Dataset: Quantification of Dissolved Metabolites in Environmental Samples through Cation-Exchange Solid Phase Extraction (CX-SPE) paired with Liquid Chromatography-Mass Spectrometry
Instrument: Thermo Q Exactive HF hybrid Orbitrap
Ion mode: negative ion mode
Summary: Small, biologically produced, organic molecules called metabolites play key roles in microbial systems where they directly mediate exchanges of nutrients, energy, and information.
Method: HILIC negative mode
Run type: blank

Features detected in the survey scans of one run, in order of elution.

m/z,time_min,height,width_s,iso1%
208.937,14.76,5.7e4,8,-
269.943,14.76,5.3e4,18,-
270.940,14.81,2.1e5,17,-
478.791,14.81,8.6e4,19,-
181.328,14.81,7.6e4,19,-
380.823,14.81,6.8e4,5,-
402.805,14.81,5.9e4,10,-
348.917,14.82,4.3e4,17,-
61.116,14.84,1.9e5,19,-
528.951,14.84,9.2e4,12,-
61.996,14.86,3.5e5,28,-
65.997,14.86,1.5e5,10,-
210.992,14.86,1.1e5,12,-
492.880,14.86,8.8e4,13,-
61.027,14.86,7.5e4,13,-
226.003,14.86,7.2e4,11,-
81.952,14.86,5.1e4,12,-
230.105,14.86,4.9e4,29,-
153.030,14.86,4.0e4,19,-
89.013,14.87,1.2e5,19,-
139.969,14.87,6.0e4,11,-
172.051,14.87,4.4e4,23,-
126.030,14.87,4.3e4,8,-
90.009,14.89,2.8e5,11,-
95.951,14.89,1.4e5,14,-
155.035,14.89,5.5e4,8,-
96.712,14.89,5.1e4,13,-
117.045,14.89,4.9e4,27,-
232.883,14.89,4.3e4,16,-
196.923,14.90,3.3e5,11,-
180.981,14.90,1.8e5,16,-
308.049,14.90,1.4e5,18,-
196.931,14.90,8.7e4,10,-
125.899,14.90,7.3e4,21,-
233.972,14.90,5.7e4,11,-
252.983,14.90,5.5e4,9,-
175.937,14.90,4.4e4,5,-
176.933,14.90,4.1e4,6,-
120.937,14.92,1.2e5,15,-
218.905,14.92,1.1e5,15,-
218.944,14.92,9.0e4,12,-
254.912,14.92,8.1e4,12,-
61.027,14.92,8.1e4,11,-
180.942,14.92,6.7e4,17,-
212.134,14.92,6.3e4,7,-
227.097,14.92,5.4e4,10,-
134.915,14.94,1.1e5,15,-
253.915,14.94,9.4e4,11,-
314.878,14.94,8.5e4,12,-
227.093,14.94,8.4e4,50,-
195.927,14.94,7.9e4,10,-
330.892,14.94,7.1e4,11,-
684.972,14.94,5.0e4,10,-
409.001,14.95,1.2e5,12,-
648.901,14.95,7.6e4,11,-
612.829,14.95,6.9e4,10,-
185.999,14.95,5.5e4,9,-
138.984,14.95,5.4e4,13,-
97.207,14.95,4.9e4,15,-
374.900,14.95,4.5e4,9,-
338.855,14.95,4.0e4,6,-
270.926,14.97,3.6e5,13,-
230.997,14.97,2.7e5,13,-
336.859,14.97,2.7e5,17,-
191.019,14.97,1.5e5,20,-
184.991,14.97,1.3e5,15,-
203.056,14.97,1.2e5,13,-
176.986,14.97,1.1e5,10,-
139.006,14.97,8.9e4,17,-
348.903,14.97,8.2e4,8,-
598.741,14.97,6.3e4,8,-
61.004,14.97,6.0e4,23,-
271.926,14.97,4.9e4,10,-
157.086,14.97,4.5e4,7,-
216.981,14.98,2.1e5,16,-
456.809,14.98,1.3e5,16,-
114.994,14.98,1.3e5,14,-
170.996,14.98,9.0e4,43,-
61.036,14.98,7.8e4,21,-
576.758,14.98,7.1e4,14,-
358.841,15.00,1.1e5,18,-
190.965,15.00,8.8e4,10,-
380.823,15.00,7.3e4,10,-
132.029,15.00,6.3e4,12,-
238.891,15.02,2.3e5,23,-
260.874,15.02,1.9e5,16,-
402.805,15.02,5.9e4,7,-
500.772,15.02,5.1e4,20,-
114.935,15.08,1.1e5,48,-
300.866,15.08,8.1e4,19,-
224.906,15.10,2.2e5,81,-
139.006,15.10,7.6e4,5,-
132.867,15.10,7.1e4,63,-
173.957,15.12,1.3e5,70,-
61.017,15.13,1.2e5,9,-
68.024,15.13,5.0e4,11,-
366.838,15.13,4.7e4,15,-
255.100,15.13,4.5e4,54,-
155.946,15.15,6.4e4,45,-
235.954,15.15,5.6e4,45,-
61.017,15.16,8.7e4,16,-
122.035,15.18,3.0e5,9,-
123.030,15.18,4.1e4,18,-
141.000,15.20,1.4e5,118,-
370.864,15.20,6.1e4,35,-
93.045,15.20,4.1e4,23,-
61.001,15.22,2.9e5,7,-
208.934,15.22,1.4e5,48,-
139.006,15.22,8.5e4,107,-
212.017,15.22,7.2e4,57,-
116.928,15.23,1.1e5,22,-
125.899,15.23,6.6e4,28,-
94.004,15.25,7.7e4,11,-
117.020,15.25,6.2e4,10,-
185.046,15.25,4.7e4,32,-
168.077,15.25,4.2e4,36,-
135.019,15.25,4.0e4,10,-
66.009,15.27,2.5e5,10,-
138.067,15.27,2.0e5,20,-
65.997,15.27,1.9e5,13,-
125.035,15.27,1.4e5,15,-
96.056,15.27,1.3e5,50,-
161.046,15.27,1.2e5,15,-
152.046,15.27,1.0e5,14,-
166.062,15.27,9.4e4,16,-
84.019,15.27,9.0e4,12,-
135.056,15.27,8.8e4,19,-
69.008,15.27,8.8e4,18,-
150.030,15.27,8.4e4,8,-
330.871,15.27,8.1e4,45,-
174.067,15.27,7.4e4,8,-
204.089,15.27,6.8e4,7,-
162.078,15.27,6.4e4,15,-
137.046,15.27,5.7e4,11,-
176.046,15.27,4.8e4,15,-
162.030,15.27,4.7e4,81,-
61.996,15.28,2.9e5,12,-
264.899,15.28,1.7e5,71,-
174.954,15.28,1.0e5,59,-
210.932,15.28,6.4e4,34,-
84.044,15.28,4.3e4,38,-
61.116,15.30,1.4e5,42,-
211.074,15.30,4.8e4,11,-
212.134,15.31,6.1e4,17,-
61.027,15.31,6.0e4,23,-
286.913,15.31,4.9e4,13,-
243.993,15.36,1.0e5,18,-
187.098,15.40,4.3e4,32,-
96.969,15.41,1.6e5,389,-
166.062,15.43,6.4e4,9,-
146.965,15.43,5.5e4,31,-
242.176,15.43,5.3e4,48,-
150.970,15.43,4.4e4,10,-
122.035,15.44,2.6e5,12,-
212.131,15.44,6.3e4,7,-
147.056,15.44,4.2e4,18,-
61.036,15.48,4.5e4,22,-
61.001,15.49,3.2e5,4,-
232.925,15.51,1.1e5,53,-
172.071,15.53,4.4e4,36,-
189.040,15.56,1.3e5,11,-
173.009,15.56,5.4e4,13,-
114.935,15.58,9.1e4,10,-
122.035,15.59,3.0e5,5,-
61.996,15.59,2.9e5,10,-
125.899,15.59,5.2e4,10,-
158.055,15.59,4.2e4,17,-
129.018,15.64,4.1e4,15,-
61.027,15.67,5.1e4,11,-
157.011,15.69,6.2e4,32,-
195.992,15.72,8.8e4,13,-
175.024,15.81,2.1e5,12,-
114.935,15.81,1.0e5,8,-
134.864,15.81,4.9e4,64,-
159.893,15.82,1.0e5,17,-
238.870,15.82,8.8e4,22,-
220.936,15.82,4.3e4,37,-
160.892,15.84,1.1e5,24,-
156.894,15.84,1.0e5,22,-
162.893,15.86,1.8e5,20,-
240.871,15.86,1.3e5,19,-
158.892,15.86,7.7e4,13,-
234.872,15.86,7.6e4,22,-
164.895,15.86,6.8e4,13,-
125.899,15.86,6.1e4,23,-
242.873,15.86,5.6e4,16,-
227.104,15.86,4.2e4,7,-
237.871,15.87,9.3e4,16,-
239.872,15.87,6.0e4,16,-
161.893,15.89,6.4e4,24,-
109.941,15.89,5.5e4,26,-
236.870,15.89,5.3e4,13,-
93.045,15.89,4.1e4,18,-
61.996,15.90,2.9e5,8,-
101.060,15.90,1.8e5,668,-
211.074,15.90,5.4e4,18,-
61.006,15.90,4.5e4,9,-
90.009,15.92,3.2e5,6,-
140.046,15.92,8.6e4,18,-
232.084,15.92,5.5e4,7,-
